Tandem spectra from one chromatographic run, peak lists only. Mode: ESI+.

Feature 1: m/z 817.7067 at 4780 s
strong (>30%): 184.0158 799.8803
medium (5-30%): 185.0041
weak (<5%): 186.0515 686.7194 757.0428 757.8740 758.7492 800.8591

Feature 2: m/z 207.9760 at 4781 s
strong (>30%): 207.9761
weak (<5%): 138.9929 162.1272 165.9708 166.0860 190.1236 190.1583

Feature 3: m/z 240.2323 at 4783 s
strong (>30%): 180.0970 181.0625 182.0438 222.2028
medium (5-30%): 179.1082 183.1992 194.1320 196.1946 197.1331 198.0660 200.0928 212.1688 223.2761
weak (<5%): 73.9884 90.0888 134.1255 138.9884 141.0757 152.1713 162.1892 195.1755 199.2113 206.2374 208.1210 224.1360

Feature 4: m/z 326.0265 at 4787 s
strong (>30%): 266.0086 267.0175
medium (5-30%): 265.2515 283.2156 290.2185 307.3287 308.2451 309.2354
weak (<5%): 131.9839 137.0997 157.9960 171.0023 183.0962 186.1689 193.1423 197.1378 207.1363 208.2632 214.2575 239.2568 249.3104 251.2675 263.2028 268.0977 278.1698 280.2109 281.1484 284.2342 293.3209 298.3618 318.3730

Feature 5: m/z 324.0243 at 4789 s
strong (>30%): 263.9510 265.0619 306.2804
medium (5-30%): 175.1814 177.2169 180.0587 206.1903 235.2611 266.0319 267.1679 282.1813 288.2936 289.1707 307.2920
weak (<5%): 124.0878 137.0428 162.1697 179.0716 195.1399 196.1740 218.1519 227.2345 238.1661 239.2232 248.1907 249.1834 251.1731 262.3152 276.1835 277.2989 278.3469 279.1260 280.1585 281.1558 291.9523 296.1795

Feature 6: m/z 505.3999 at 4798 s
strong (>30%): 445.3603 487.4831
medium (5-30%): 193.2141 227.1389 281.0562 303.3478 339.2547 343.1151 379.3964 391.3109 400.0231 411.3508 419.3670 427.4900 429.4235 431.3890 447.2960 459.4351 461.3398 463.8644 469.6737 471.4028 486.6841 488.3983 496.1456 496.9118 497.5327
weak (<5%): 178.9012 225.1447 277.2803 319.2108 369.9006 420.2957 441.8398 448.2989 489.2951

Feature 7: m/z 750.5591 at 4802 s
strong (>30%): 183.9765 185.1393 364.4364 390.3950 626.7963 732.8895 733.7917
medium (5-30%): 179.1627 361.3911 365.4000 387.4197 392.4374 422.5090 493.6885 509.6857 518.5705 579.8026 609.7959 627.8137 632.0468 652.7418 660.8251 663.7260 665.6493 666.6046 688.8687 689.6411 690.5067 691.7263 692.7264 704.5516 705.6917 706.7012 707.5445 715.7790 741.1830

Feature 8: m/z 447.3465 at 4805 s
strong (>30%): 141.0603 289.1152
medium (5-30%): 85.0534 99.1342 148.9655 307.3011
weak (<5%): 83.0394 167.0616 287.1459 429.4054 430.4037 431.2650

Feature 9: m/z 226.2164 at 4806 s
strong (>30%): 86.0486 166.2021 208.2419
medium (5-30%): 140.0998 168.1801 180.0831 181.1421 182.1593 209.1815
weak (<5%): 88.0838 94.0861 107.1309 114.1011 124.9782 134.1145 134.9870 136.9665 159.8815 164.1483 171.0470 173.1795 179.1453 183.1102 185.9264 190.2154 203.1436 203.9341

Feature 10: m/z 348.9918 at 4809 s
strong (>30%): 331.2729
medium (5-30%): 97.0198 135.1293 163.1689 195.1475 196.1283 205.1054 247.2321 289.2218 291.1851 307.0256 321.3311 322.2158 330.3516 332.2981 340.6795
weak (<5%): 83.0889 86.0670 161.1169 161.9294 180.9707 230.2490 241.0145 243.1796 244.1292 245.2561 249.1331 252.3160 260.2435 264.9462 267.1677 271.2340 277.0583 280.3088 317.3910 334.2812

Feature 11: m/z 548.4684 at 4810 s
strong (>30%): 475.5012 489.3846 530.5344 531.4859 540.1927
medium (5-30%): 139.0813 156.8056 179.0927 258.2283 305.2246 310.3742 417.4117 418.6866 460.5292 461.4375 463.4547 471.4846 476.5327 488.4174 490.4435 504.5630 505.7148 506.6988 512.7053
weak (<5%): 250.2027 306.2743 324.2980 405.1045 421.7767 435.3481 436.4133 450.4437 473.9633 491.4427 503.2409 541.4539

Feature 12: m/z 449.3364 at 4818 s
strong (>30%): 140.9817 142.0514 290.1262 291.1674 391.2948 431.4950
medium (5-30%): 83.0069 85.0715 86.1078 99.1065 100.1087 123.0405 125.0519 179.0663 289.1631 307.2450 308.2709 309.2290 315.1978 346.3885 347.2569 361.3191 365.3778 387.4302 388.6645 389.3340 390.4391 393.3686 407.1487 413.3483 432.4644 433.1976
weak (<5%): 151.0572 201.0864 314.3476 364.2537

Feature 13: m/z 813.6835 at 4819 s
strong (>30%): 183.9944
medium (5-30%): 753.7867 754.6907 795.8254
weak (<5%): 185.0569 398.3551 488.2743 531.3997 539.4458 545.1819 557.6336 628.2057 629.7413 630.8773 689.7095 725.8651 728.8428 736.6664 738.1028 752.9177 755.6129 767.9839 769.6360 771.7411 777.7761 795.1237

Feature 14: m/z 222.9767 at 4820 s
strong (>30%): 177.1303 181.9264 205.1861
medium (5-30%): 149.0967 162.1559 163.1822 163.9878 166.9646 180.0936 195.1376
weak (<5%): 58.8982 73.0191 107.1395 111.0908 116.8746 121.0198 124.0443 127.1564 137.0358 139.0838 145.1721 152.1163 153.0935 161.0731 183.1461 187.2035 199.9563 204.2546 206.1124 206.9698 208.9652

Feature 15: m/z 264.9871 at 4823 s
strong (>30%): 222.9768 223.9781 264.9867
medium (5-30%): 221.9927 224.9788
weak (<5%): 132.1382 133.1418 181.0239 205.9737 207.0032 247.9720

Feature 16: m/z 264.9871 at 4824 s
strong (>30%): 132.0304 133.1255 247.1862
medium (5-30%): 122.9954 134.0928 137.0092 149.0080 151.1215 153.1726 166.1277 177.0619 181.0628 191.1174 196.9632 205.1623 206.2348 207.0771 209.1342 219.1479 221.2116 222.0338 223.0630 229.1647 236.1414 246.2359 248.0959 249.2366
weak (<5%): 97.0704 109.0866 125.1130 163.0404 167.0475 179.1653 208.1710 235.1404 237.1716

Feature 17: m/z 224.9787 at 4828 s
strong (>30%): 178.9767 207.2051
medium (5-30%): 151.1858 161.0851 165.0938 183.1673 184.0110 189.2222 197.1642 208.1547
weak (<5%): 85.0147 109.0876 110.1179 111.0868 123.1115 125.1645 135.0926 147.1735 149.0213 166.1420 167.1126 168.0968 181.1937 182.1193 210.0972

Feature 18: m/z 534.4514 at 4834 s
strong (>30%): 474.3789 475.3041 516.5195 517.4995
medium (5-30%): 157.9961 211.0382 280.2844 349.1579 351.2808 373.2566 377.4091 398.1797 402.3479 418.3567 419.5039 436.3228 437.3615 439.3284 449.1946 453.3270 461.3858 462.1500 463.5508 469.3035 476.4192 498.7167 499.5622 504.4998 506.7451 525.6539
weak (<5%): 271.3393 285.0805 339.7086 347.2239 404.0843 489.4125

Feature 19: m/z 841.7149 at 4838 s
strong (>30%): 183.9379 782.8527 823.8026
medium (5-30%): 756.7516 781.8033
weak (<5%): 464.4589 490.4999 505.6082 526.3142 567.7203 579.4609 600.2988 647.4948 653.9615 656.5435 658.8344 673.7263 687.3323 695.8773 700.6379 709.5378 710.4001 717.7089 718.8173 765.6141 767.9346 779.7654 780.8268 783.8497 784.7401 794.8859 796.9069 798.8146 800.2150 824.6664

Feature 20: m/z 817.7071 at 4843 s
strong (>30%): 184.0176
medium (5-30%): 185.0858 799.8527
weak (<5%): 186.0640 675.4371 686.6161 693.7761 694.6038 757.8953 758.6783 770.7390 800.9155

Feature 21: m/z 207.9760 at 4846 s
strong (>30%): 207.9761
weak (<5%): 113.8912 126.8312 134.9822 138.9949 166.0869 166.1586 190.1224 190.1588

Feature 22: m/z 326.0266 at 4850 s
strong (>30%): 265.9973 267.0779
medium (5-30%): 268.0955 269.1657 308.2028 309.2429
weak (<5%): 113.0276 124.0551 143.0238 151.0200 165.0674 166.0100 176.1091 178.1205 193.2149 200.1698 209.1894 224.1456 232.1678 233.1943 237.2998 239.2699 241.0641 249.0976 251.1405 252.2233 253.0708 255.2037 258.9362 263.1653 280.3053 281.2428 283.0799 284.1463 290.2481 294.3551

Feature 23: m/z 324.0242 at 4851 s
strong (>30%): 264.0031 264.9872
medium (5-30%): 222.9766
weak (<5%): 282.9983

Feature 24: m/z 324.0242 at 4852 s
strong (>30%): 264.0970 265.0194 305.2621 306.2541
medium (5-30%): 179.0486 179.9203 210.1862 212.0813 259.1848 261.1719 262.2189 263.2542 266.1208 277.3101 278.3126 279.8334 281.2181 282.1839 287.1446 289.3591 307.2891
weak (<5%): 152.1748 163.1078 167.1136 169.1120 176.0348 193.2076 198.1773 222.2094 226.2292 227.1548 239.1359 245.3015 268.2526 269.1764 296.2964

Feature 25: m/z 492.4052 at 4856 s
strong (>30%): 447.4889 474.5079 475.4855
medium (5-30%): 186.1974 205.1574 270.3344 310.3516 333.2946 378.3081 407.2520 431.2982 432.3362 433.2395 434.4820 435.2794 446.2460 450.4098 451.1866 456.5161 457.3726 484.0218
weak (<5%): 213.1903 233.1716 238.1483 271.1962 295.2473 296.2836 323.2796 360.7829 375.4132 386.3676 387.2586 392.3310 402.4523 448.3983 469.3951

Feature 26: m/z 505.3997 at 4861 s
strong (>30%): 445.2687 487.4271 488.4115
medium (5-30%): 173.1275 179.1200 191.2025 235.1551 281.2098 283.1176 289.3418 378.3440 392.9071 403.6929 417.7409 421.1552 429.3427 443.4142 446.4706 447.3008 448.2410 459.4579 461.2541 464.1702 469.5308 496.8803 503.3126
weak (<5%): 209.0952 263.2949 277.1883 347.1853 351.3257 359.3440 371.3657 450.3464 462.4113 476.8819

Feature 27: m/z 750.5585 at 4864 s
strong (>30%): 184.0473 364.2063 390.3579 626.6813 732.6931
medium (5-30%): 184.9934 186.0054 293.0798 361.4043 387.4274 392.4794 414.3688 451.3730 468.1790 492.3887 493.5258 531.2249 552.3500 589.7132 595.6829 608.0079 609.6326 614.4481 627.9011 646.5291 649.7026 663.6028 665.2919 690.3877 692.6311 707.5546 714.7426 715.7231 730.0010 733.7176
weak (<5%): 568.5452

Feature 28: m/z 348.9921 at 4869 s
strong (>30%): 232.2444 252.9723 288.9819

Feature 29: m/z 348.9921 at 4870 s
strong (>30%): 289.2863 291.1606 331.2870
medium (5-30%): 89.1007 137.0591 154.0339 165.1453 166.9851 181.0625 195.2069 207.2028 209.1400 219.2261 233.2271 237.2942 247.1647 251.2605 259.1349 261.3185 263.0858 267.0391 287.6842 292.3349 302.8406 305.3737 307.3435 308.1136 313.1423 321.3688 326.0636 332.1748
weak (<5%): 168.1496 225.0654 249.0528 293.1886 330.3268

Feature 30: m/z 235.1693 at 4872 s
strong (>30%): 118.0607
medium (5-30%): 193.0968 217.2464 218.1691
weak (<5%): 124.0003 132.1686 137.1785 157.0582 163.1560 164.1779 175.0453 176.1489 177.0652 179.1375 193.9848 194.9384 199.1913 207.2500

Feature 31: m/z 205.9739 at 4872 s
strong (>30%): 205.9740
weak (<5%): 110.1181

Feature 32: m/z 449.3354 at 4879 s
strong (>30%): 141.1670 290.1711 291.1778 389.2166 391.3319 431.3491
medium (5-30%): 99.1257 142.1471 179.0390 233.1469 285.1959 289.0933 308.2928 309.2357 347.3081 351.3917 359.2505 361.3348 365.3280 369.3557 385.0992 390.1460 393.1955 403.4942 413.4222 432.3302 433.1618
weak (<5%): 100.0274 143.1246 307.0376 364.3401 402.4142 405.6752 408.4213 419.6834 421.3539

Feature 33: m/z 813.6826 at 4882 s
strong (>30%): 183.9863
medium (5-30%): 753.7101 754.8587 755.7269 795.7934 796.9529
weak (<5%): 184.8238 540.6561 557.5696 559.4616 586.6456 630.6973 668.7817 672.5496 690.7425 728.4721 729.6506 736.1752 745.5451 767.9826 782.5731

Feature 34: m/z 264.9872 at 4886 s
strong (>30%): 222.9767 223.9780 264.9865
medium (5-30%): 221.9928 224.9787
weak (<5%): 132.1382 133.1415 181.0238 207.0030 207.9767 247.9720

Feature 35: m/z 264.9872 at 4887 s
strong (>30%): 132.1106 133.1545 247.2517
medium (5-30%): 115.1120 134.1081 149.0561 163.1465 177.1365 181.0066 191.2169 204.2176 205.1356 206.9744 209.0497 219.1679 222.2086 229.1790 233.2605 237.2879 246.1546 248.0996
weak (<5%): 97.1251 113.0833 123.0690 135.0900 141.0284 143.1101 150.1443 159.1867 172.0040 175.1950 182.0901 195.0793 203.1650 220.1561 223.8376

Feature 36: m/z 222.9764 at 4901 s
strong (>30%): 181.9656 205.2063
medium (5-30%): 124.0918 149.0802 163.0775 165.0902 177.0601 181.1183 187.1317 204.1699 206.1338
weak (<5%): 95.0405 109.1463 113.1548 147.1776 151.1266 167.0186 178.1182 179.2111 180.1640 183.0705 188.0965 194.1775 195.2066 198.1223 207.1608

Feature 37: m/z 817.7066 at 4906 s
strong (>30%): 183.9868
medium (5-30%): 185.0217 185.9978 799.8619
weak (<5%): 559.5029 618.5291 686.5255 732.5389 743.7805 758.7767 781.5342 800.8392

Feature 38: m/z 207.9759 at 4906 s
strong (>30%): 207.9759
weak (<5%): 148.1108 166.0853 190.1220 190.1589

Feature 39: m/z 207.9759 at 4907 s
strong (>30%): 166.1876 190.1910 191.0993
medium (5-30%): 136.1765 148.0402 150.1349 162.1582 163.1398 165.0759 180.1676 189.2385

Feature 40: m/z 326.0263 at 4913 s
strong (>30%): 266.0203 267.0090
medium (5-30%): 125.1003 265.0179 268.1333 284.1925 307.2926 308.3222 309.2565
weak (<5%): 88.0171 135.1556 156.0912 165.1463 167.1018 182.1390 183.0774 193.2111 200.1473 203.1324 207.2456 209.1725 211.2141 221.8374 228.2609 235.2635 238.2394 241.2181 248.1862 251.1729 262.2386 283.2242 285.0956 289.3214 290.3370 294.0519 298.3106

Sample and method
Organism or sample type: Homo sapiens
Instrument: LTQ Orbitrap Velos
Preparation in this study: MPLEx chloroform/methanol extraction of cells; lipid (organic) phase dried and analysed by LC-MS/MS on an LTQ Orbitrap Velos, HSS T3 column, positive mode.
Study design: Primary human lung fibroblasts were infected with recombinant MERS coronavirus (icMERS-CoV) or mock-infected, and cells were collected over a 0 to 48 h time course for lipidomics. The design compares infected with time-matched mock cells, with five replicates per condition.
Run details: treatment: icMERS-CoV infection; time: 36 h; method: lipidomics LC-MS/MS, positive mode, HSS T3, LTQ Orbitrap Velos; material: primary lung fibroblasts
Study: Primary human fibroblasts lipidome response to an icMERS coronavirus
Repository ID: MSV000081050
